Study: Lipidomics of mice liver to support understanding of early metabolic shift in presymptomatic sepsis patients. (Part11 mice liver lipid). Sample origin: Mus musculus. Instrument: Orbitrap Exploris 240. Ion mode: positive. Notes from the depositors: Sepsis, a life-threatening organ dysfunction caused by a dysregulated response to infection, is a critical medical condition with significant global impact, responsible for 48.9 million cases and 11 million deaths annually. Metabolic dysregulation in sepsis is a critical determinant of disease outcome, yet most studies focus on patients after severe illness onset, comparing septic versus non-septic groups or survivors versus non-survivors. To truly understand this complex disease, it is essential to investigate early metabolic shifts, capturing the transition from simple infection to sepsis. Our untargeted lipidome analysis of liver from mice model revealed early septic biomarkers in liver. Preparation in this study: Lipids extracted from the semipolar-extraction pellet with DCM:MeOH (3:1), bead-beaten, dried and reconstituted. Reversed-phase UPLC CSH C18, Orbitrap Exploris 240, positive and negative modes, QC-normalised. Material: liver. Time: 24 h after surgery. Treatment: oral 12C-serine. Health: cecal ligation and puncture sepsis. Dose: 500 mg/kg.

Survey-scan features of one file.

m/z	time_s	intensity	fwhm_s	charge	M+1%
740.877	339	1.4e5	6	-	-
741.041	339	1.3e5	6	-	-
868.525	340	5.9e5	5	1	57
726.530	340	2.4e5	7	-	-
809.587	340	1.4e5	6	-	-
226.159	340	1.2e5	8	-	-
394.316	340	1.2e5	11	-	-
907.531	340	9.0e5	6	1	61
923.498	340	4.9e5	6	1	44
203.086	340	4.2e5	7	-	-
928.591	340	3.4e5	5	1	47
929.511	340	2.7e5	5	1	44
930.605	340	2.2e5	5	1	61
806.493	340	1.9e5	8	-	-
933.694	340	1.8e5	9	3	106
727.575	340	1.6e5	6	-	-
920.542	340	1.6e5	9	-	-
888.622	340	1.4e5	5	-	-
837.539	340	1.4e5	5	-	-
239.149	340	1.3e5	224	-	-
724.035	340	1.3e5	8	-	-
533.280	340	1.2e5	8	-	-
710.395	340	1.2e5	11	-	-
885.549	341	1.3e6	6	1	52
625.519	341	8.3e5	6	1	46
698.499	341	4.6e5	5	1	56
754.565	341	3.9e5	4	1	57
991.482	341	2.8e5	5	1	40
719.290	341	2.4e5	8	-	-
521.327	341	1.8e5	5	-	-
740.548	341	1.6e5	6	-	-
892.540	341	1.6e5	11	-	-
733.800	341	1.5e5	10	-	-
745.548	341	1.4e5	5	-	-
426.343	341	1.3e5	19	-	-
932.494	341	1.2e5	6	-	-
535.335	341	1.2e5	8	-	-
802.536	342	1.0e6	5	1	58
857.515	342	5.8e5	6	1	48
371.241	342	4.5e5	8	1	32
742.538	342	3.5e5	7	-	-
236.168	342	2.1e5	10	-	-
941.468	342	1.8e5	8	-	-
822.460	342	1.7e5	10	-	-
702.507	342	1.5e5	5	-	-
835.533	342	1.1e6	6	1	46
575.503	342	8.2e5	6	1	45
752.521	342	6.0e5	7	1	48
812.523	342	6.0e5	6	1	51
818.510	342	2.3e5	5	1	46
879.496	342	1.4e5	5	-	-
807.497	342	1.4e5	7	-	-
846.459	342	1.3e5	4	-	-
953.376	342	1.2e5	15	-	-
873.481	343	3.3e5	6	1	45
686.181	343	3.2e5	8	1	68
864.510	343	1.3e5	5	1	53
765.058	343	1.3e5	7	-	-
800.456	343	1.3e5	4	-	-
868.440	344	1.2e5	8	-	-
826.536	345	1.4e5	5	-	-
953.041	346	1.2e5	9	-	-
557.456	346	1.1e5	7	-	-
810.528	348	4.8e5	12	-	-
689.559	350	1.2e6	9	1	42
858.481	350	1.4e5	7	1	60
811.531	351	2.3e5	12	-	-
750.716	351	1.2e5	3	-	-
883.531	352	4.3e5	7	1	51
899.497	352	2.7e5	5	1	49
905.512	352	1.3e5	4	-	-
907.531	352	1.2e5	5	1	57
861.550	353	6.2e5	7	1	42
601.519	353	4.7e5	6	1	42
368.389	353	1.8e5	5	-	-
902.575	353	6.6e5	10	1	70
719.288	353	2.5e5	3	-	-
432.280	354	2.1e5	16	-	-
572.437	354	1.3e5	22	-	-
517.903	355	5.9e5	5	-	-
760.514	355	5.1e5	6	1	49
496.420	355	1.9e5	7	-	-
397.754	355	5.4e5	6	-	-
846.523	356	9.5e5	6	1	34
908.492	356	6.5e5	6	1	59
779.036	356	5.5e5	4	-	-
940.510	356	5.4e5	6	-	-
814.607	356	3.9e5	12	-	-
876.505	356	3.4e5	6	-	-
976.482	356	2.8e5	5	-	-
462.733	356	2.2e5	8	-	-
556.442	356	1.9e5	13	-	-
892.468	356	1.7e5	5	-	-
840.507	357	1.2e6	7	1	58
203.086	357	7.5e5	14	-	-
775.526	357	4.5e5	6	2	104
863.512	357	4.4e5	6	-	-
836.494	357	4.2e5	6	-	-
810.024	357	4.2e5	5	-	-
815.607	357	3.5e5	5	-	-
800.584	357	3.4e5	14	-	-
767.543	357	2.6e5	4	2	104
825.530	357	2.5e5	7	-	-
424.363	357	2.1e5	9	-	-
670.241	357	1.9e5	5	-	-
518.404	357	3.0e5	5	-	-
227.451	357	2.1e5	11	-	-
554.176	357	2.0e5	5	-	-
283.175	357	1.8e5	12	-	-
214.090	357	1.5e5	8	-	-
912.515	358	6.9e5	8	1	54
830.480	358	2.7e5	7	-	-
848.522	358	2.7e5	8	-	-
941.516	358	2.6e5	5	-	-
824.532	358	1.6e5	5	-	-
354.285	359	1.5e5	5	-	-
616.461	359	1.3e5	4	-	-
811.507	361	4.5e5	7	-	-
388.254	361	1.6e5	16	-	-
764.520	362	3.8e5	7	-	-
962.532	362	2.4e5	6	-	-
896.539	362	2.2e5	7	1	83
894.456	362	1.8e5	5	-	-
958.507	362	1.8e5	7	-	-
528.410	362	1.8e5	5	-	-
227.175	362	1.3e5	18	-	-
886.508	363	2.7e5	5	-	-
826.472	363	2.4e5	5	-	-
990.528	363	2.3e5	4	-	-
760.389	363	2.2e5	7	-	-
350.254	363	2.1e5	17	-	-
778.490	363	1.9e5	5	-	-
422.762	363	1.9e5	9	-	-
331.248	363	1.8e5	14	-	-
844.526	363	1.1e6	7	1	49
810.502	363	7.4e5	8	-	-
890.521	363	4.2e5	7	-	-
389.397	363	3.2e5	87	-	-
864.515	363	2.8e5	13	-	-
222.112	363	2.2e5	131	-	-
800.537	363	2.1e5	6	-	-
660.490	363	2.0e5	7	-	-
239.149	363	1.4e5	13	-	-
802.536	364	1.3e6	7	1	65
684.204	364	1.6e5	9	-	-
201.645	364	1.5e5	7	-	-
382.317	364	1.4e5	8	-	-
387.214	364	1.4e5	3	-	-
212.144	364	1.2e5	7	-	-
818.513	365	3.4e5	5	-	-
512.415	365	2.2e5	14	-	-
227.447	365	1.6e5	6	-	-
992.739	365	1.6e5	8	-	-
822.528	366	3.5e5	6	-	-
728.524	366	2.1e5	7	-	-
743.211	366	1.6e5	4	-	-
572.437	366	1.6e5	7	-	-
883.531	366	1.2e5	6	-	-
878.574	367	5.5e5	9	1	61
760.492	367	4.1e5	7	1	48
851.635	367	1.9e5	5	1	77
521.327	367	1.4e5	5	-	-
850.252	368	4.2e5	7	1	74
861.549	368	1.8e5	6	1	51
575.503	368	1.7e5	7	-	-
747.517	368	1.6e5	7	-	-
701.527	368	1.2e5	3	-	-
764.547	369	4.4e5	7	1	50
688.490	369	2.7e5	9	-	-
784.488	369	1.1e5	5	-	-
762.507	370	1.3e6	8	1	51
528.410	371	1.2e5	9	-	-
232.928	372	1.2e5	8	-	-
718.538	374	5.1e5	11	1	44
583.475	374	2.6e5	5	-	-
764.516	374	1.9e5	7	-	-
751.583	375	7.4e5	7	1	49
582.474	376	1.1e6	6	-	-
840.624	376	4.4e5	9	-	-
376.295	376	3.9e5	7	-	-
227.452	376	2.5e5	8	-	-
203.086	377	1.1e6	7	-	-
966.529	377	8.1e5	5	1	46
726.530	377	6.1e5	7	-	-
794.509	377	4.6e5	8	-	-
468.390	377	2.7e5	16	-	-
438.379	377	2.5e5	55	-	-
882.493	377	2.2e5	7	-	-
890.576	378	1.4e6	6	1	69
801.544	378	9.5e5	5	2	93
1218.831	378	6.5e5	4	2	106
410.762	378	6.4e5	6	2	46
904.590	378	3.9e5	8	-	-
227.448	378	3.0e5	7	-	-
482.405	378	2.9e5	47	-	-
870.536	378	2.8e5	5	-	-
750.506	378	1.4e6	5	1	52
805.051	378	8.5e5	6	-	-
793.560	378	7.3e5	6	2	95
889.526	378	7.1e5	5	-	-
